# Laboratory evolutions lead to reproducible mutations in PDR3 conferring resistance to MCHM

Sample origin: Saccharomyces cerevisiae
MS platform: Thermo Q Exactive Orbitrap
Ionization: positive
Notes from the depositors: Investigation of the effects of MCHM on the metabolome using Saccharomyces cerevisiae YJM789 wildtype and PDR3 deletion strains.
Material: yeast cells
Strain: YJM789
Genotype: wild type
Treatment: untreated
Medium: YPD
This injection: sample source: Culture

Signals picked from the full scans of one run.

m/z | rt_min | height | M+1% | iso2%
181.097 | 0.85 | 2.3e5 | - | -
168.099 | 0.85 | 1.5e5 | - | -
101.116 | 0.85 | 1.3e5 | - | -
383.193 | 0.85 | 1.2e5 | - | -
233.129 | 0.85 | 1.1e5 | - | -
175.955 | 0.85 | 8.9e4 | - | -
262.135 | 0.85 | 8.1e4 | - | -
585.355 | 0.85 | 7.6e4 | - | -
102.103 | 0.87 | 4.4e5 | - | -
148.994 | 0.87 | 2.6e5 | - | -
207.113 | 0.87 | 2.5e5 | - | -
265.098 | 0.87 | 1.9e5 | - | -
329.157 | 0.87 | 1.7e5 | - | -
155.129 | 0.87 | 1.6e5 | - | -
195.161 | 0.87 | 1.6e5 | - | -
139.915 | 0.87 | 1.0e5 | - | -
166.087 | 0.88 | 1.4e6 | 7 | -
133.076 | 0.88 | 1.3e6 | - | -
124.087 | 0.88 | 8.5e5 | - | -
229.155 | 0.88 | 5.4e5 | - | -
229.141 | 0.88 | 2.0e5 | - | -
258.109 | 0.88 | 1.8e5 | - | -
121.975 | 0.88 | 1.6e5 | - | -
311.147 | 0.88 | 1.4e5 | - | -
231.084 | 0.88 | 1.3e5 | - | -
397.220 | 0.88 | 1.0e5 | - | -
348.238 | 0.88 | 8.6e4 | - | -
241.155 | 0.89 | 5.9e5 | - | -
357.177 | 0.89 | 4.4e5 | - | -
173.079 | 0.89 | 4.1e5 | - | -
215.126 | 0.89 | 3.9e5 | - | -
379.159 | 0.89 | 2.4e5 | - | -
295.152 | 0.89 | 1.8e5 | - | -
376.233 | 0.89 | 1.3e5 | - | -
390.248 | 0.89 | 1.3e5 | - | -
313.162 | 0.89 | 1.2e5 | - | -
215.139 | 0.89 | 1.0e5 | - | -
378.249 | 0.89 | 9.0e4 | - | -
466.301 | 0.89 | 8.7e4 | - | -
383.204 | 0.89 | 8.4e4 | - | -
137.096 | 0.89 | 7.8e4 | - | -
106.069 | 0.91 | 7.2e5 | - | -
342.270 | 0.91 | 3.2e5 | - | -
125.071 | 0.91 | 1.4e5 | - | -
239.225 | 0.91 | 1.2e5 | - | -
144.976 | 0.91 | 9.8e4 | - | -
275.110 | 0.91 | 8.6e4 | - | -
283.167 | 0.91 | 7.8e4 | - | -
144.081 | 0.92 | 6.6e5 | - | -
85.077 | 0.92 | 6.3e5 | - | -
161.108 | 0.92 | 5.9e5 | - | -
160.108 | 0.92 | 4.7e5 | - | -
164.093 | 0.92 | 2.9e5 | - | -
346.223 | 0.92 | 2.6e5 | - | -
223.144 | 0.92 | 1.8e5 | - | -
221.015 | 0.92 | 1.3e5 | - | -
284.124 | 0.92 | 1.2e5 | - | -
336.202 | 0.92 | 1.1e5 | - | -
300.290 | 0.92 | 9.4e4 | - | -
410.275 | 0.92 | 9.2e4 | - | -
395.168 | 0.92 | 9.2e4 | - | -
116.144 | 0.92 | 8.1e4 | - | -
324.202 | 0.92 | 7.4e4 | - | -
172.072 | 0.93 | 1.1e6 | - | -
191.049 | 0.93 | 7.4e5 | - | -
194.068 | 0.93 | 6.2e5 | - | -
174.124 | 0.93 | 4.2e5 | - | -
100.088 | 0.93 | 4.1e5 | - | -
252.012 | 0.93 | 3.2e5 | - | -
177.051 | 0.93 | 3.0e5 | - | -
231.113 | 0.93 | 1.7e5 | - | -
546.401 | 0.93 | 1.4e5 | - | -
358.161 | 0.93 | 1.0e5 | - | -
115.051 | 0.93 | 1.0e5 | - | -
378.358 | 0.93 | 1.0e5 | - | -
351.178 | 0.93 | 9.5e4 | - | -
344.316 | 0.93 | 9.3e4 | - | -
464.286 | 0.93 | 8.8e4 | - | -
158.154 | 0.95 | 4.1e5 | - | -
141.999 | 0.95 | 2.6e5 | - | -
261.091 | 0.95 | 2.0e5 | - | -
247.093 | 0.95 | 1.1e5 | - | -
126.103 | 0.95 | 1.0e5 | - | -
392.228 | 0.95 | 9.8e4 | - | -
498.327 | 0.95 | 8.2e4 | - | -
388.269 | 0.95 | 8.0e4 | - | -
581.257 | 0.95 | 7.3e4 | - | -
164.057 | 0.96 | 8.9e5 | - | -
184.097 | 0.96 | 8.7e5 | - | -
81.034 | 0.96 | 7.8e5 | - | -
152.071 | 0.96 | 2.0e5 | - | -
186.039 | 0.96 | 1.6e5 | - | -
303.057 | 0.96 | 1.5e5 | - | -
318.191 | 0.96 | 1.3e5 | - | -
102.132 | 0.96 | 1.0e5 | - | -
119.061 | 0.96 | 7.9e4 | - | -
259.093 | 0.97 | 9.7e5 | - | -
205.064 | 0.97 | 3.0e5 | - | -
98.061 | 0.97 | 2.4e5 | - | -
205.097 | 0.97 | 2.2e5 | - | -
146.093 | 0.97 | 2.0e5 | - | -
158.118 | 0.97 | 1.2e5 | - | -
385.272 | 0.97 | 7.1e4 | - | -
460.270 | 0.99 | 7.8e5 | - | -
217.082 | 0.99 | 4.8e5 | - | -
282.120 | 0.99 | 4.1e5 | - | -
210.113 | 0.99 | 3.8e5 | - | -
71.061 | 0.99 | 3.7e5 | - | -
277.104 | 0.99 | 3.5e5 | - | -
186.088 | 0.99 | 3.0e5 | - | -
548.380 | 0.99 | 1.6e5 | - | -
448.291 | 0.99 | 1.4e5 | - | -
106.040 | 0.99 | 1.3e5 | - | -
408.259 | 0.99 | 1.2e5 | - | -
299.085 | 0.99 | 1.1e5 | - | -
406.244 | 0.99 | 1.1e5 | - | -
462.306 | 0.99 | 1.1e5 | - | -
296.243 | 0.99 | 1.0e5 | - | -
434.275 | 0.99 | 9.9e4 | - | -
151.087 | 0.99 | 8.8e4 | - | -
96.045 | 1.00 | 5.2e5 | - | -
169.097 | 1.00 | 3.9e5 | - | -
440.214 | 1.00 | 3.8e5 | - | -
80.949 | 1.00 | 3.8e5 | - | -
216.098 | 1.00 | 2.9e5 | - | -
169.061 | 1.00 | 1.8e5 | - | -
462.196 | 1.00 | 1.6e5 | - | -
82.946 | 1.00 | 1.6e5 | - | -
602.463 | 1.00 | 1.4e5 | - | -
127.087 | 1.00 | 1.3e5 | - | -
233.914 | 1.00 | 1.3e5 | - | -
167.082 | 1.00 | 1.1e5 | - | -
362.217 | 1.00 | 9.7e4 | - | -
332.206 | 1.00 | 8.8e4 | - | -
188.128 | 1.01 | 3.6e5 | - | -
201.233 | 1.01 | 1.5e5 | - | -
243.098 | 1.01 | 1.4e5 | - | -
196.097 | 1.03 | 1.1e6 | - | -
154.086 | 1.03 | 3.6e5 | - | -
215.984 | 1.03 | 2.0e5 | - | -
284.080 | 1.03 | 1.7e5 | - | -
130.065 | 1.03 | 1.5e5 | - | -
228.958 | 1.03 | 1.4e5 | - | -
112.896 | 1.03 | 1.0e5 | - | -
64.009 | 1.03 | 8.3e4 | - | -
243.113 | 1.04 | 1.5e6 | 14 | -
307.044 | 1.04 | 7.0e5 | - | -
245.077 | 1.04 | 6.2e5 | - | -
537.170 | 1.04 | 4.2e5 | - | -
332.097 | 1.04 | 3.1e5 | - | -
138.043 | 1.04 | 2.8e5 | - | -
313.176 | 1.04 | 2.3e5 | - | -
408.149 | 1.04 | 2.2e5 | - | -
443.334 | 1.04 | 2.0e5 | - | -
388.254 | 1.04 | 1.8e5 | - | -
473.345 | 1.04 | 1.6e5 | - | -
355.282 | 1.04 | 1.1e5 | - | -
178.072 | 1.04 | 1.0e5 | - | -
97.065 | 1.04 | 9.3e4 | - | -
59.074 | 1.05 | 1.1e6 | - | -
245.161 | 1.05 | 5.3e5 | - | -
455.214 | 1.05 | 3.7e5 | - | -
112.520 | 1.05 | 2.1e5 | - | -
321.202 | 1.05 | 1.4e5 | - | -
199.087 | 1.05 | 1.3e5 | - | -
487.361 | 1.05 | 1.3e5 | - | -
388.394 | 1.05 | 9.5e4 | - | -
477.195 | 1.05 | 9.3e4 | - | -
118.090 | 1.07 | 1.5e6 | - | -
209.059 | 1.07 | 2.5e5 | - | -
320.288 | 1.07 | 1.1e5 | - | -
198.186 | 1.07 | 1.0e5 | - | -
390.212 | 1.07 | 9.3e4 | - | -
228.232 | 1.07 | 9.1e4 | - | -
118.091 | 1.08 | 1.7e6 | 17 | 82
355.162 | 1.08 | 8.7e5 | - | -
261.131 | 1.08 | 7.4e5 | 14 | -
118.094 | 1.08 | 4.2e5 | - | -
346.234 | 1.08 | 2.6e5 | - | -
328.151 | 1.08 | 2.3e5 | - | -
328.321 | 1.08 | 1.7e5 | - | -
198.027 | 1.08 | 1.6e5 | - | -
151.097 | 1.08 | 1.4e5 | - | -
318.279 | 1.08 | 1.2e5 | - | -
270.316 | 1.08 | 1.1e5 | - | -
541.277 | 1.08 | 8.8e4 | - | -
226.012 | 1.09 | 7.2e5 | - | -
145.170 | 1.09 | 6.3e5 | - | -
223.989 | 1.09 | 4.0e5 | - | -
176.067 | 1.09 | 3.9e5 | - | -
319.114 | 1.09 | 2.2e5 | - | -
141.984 | 1.09 | 2.1e5 | - | -
454.230 | 1.09 | 1.9e5 | - | -
133.033 | 1.09 | 1.8e5 | - | -
120.026 | 1.09 | 1.4e5 | - | -
120.066 | 1.09 | 1.3e5 | - | -
188.979 | 1.09 | 1.3e5 | - | -
218.979 | 1.09 | 1.3e5 | - | -
314.342 | 1.09 | 1.3e5 | - | -
184.986 | 1.11 | 1.7e6 | - | -
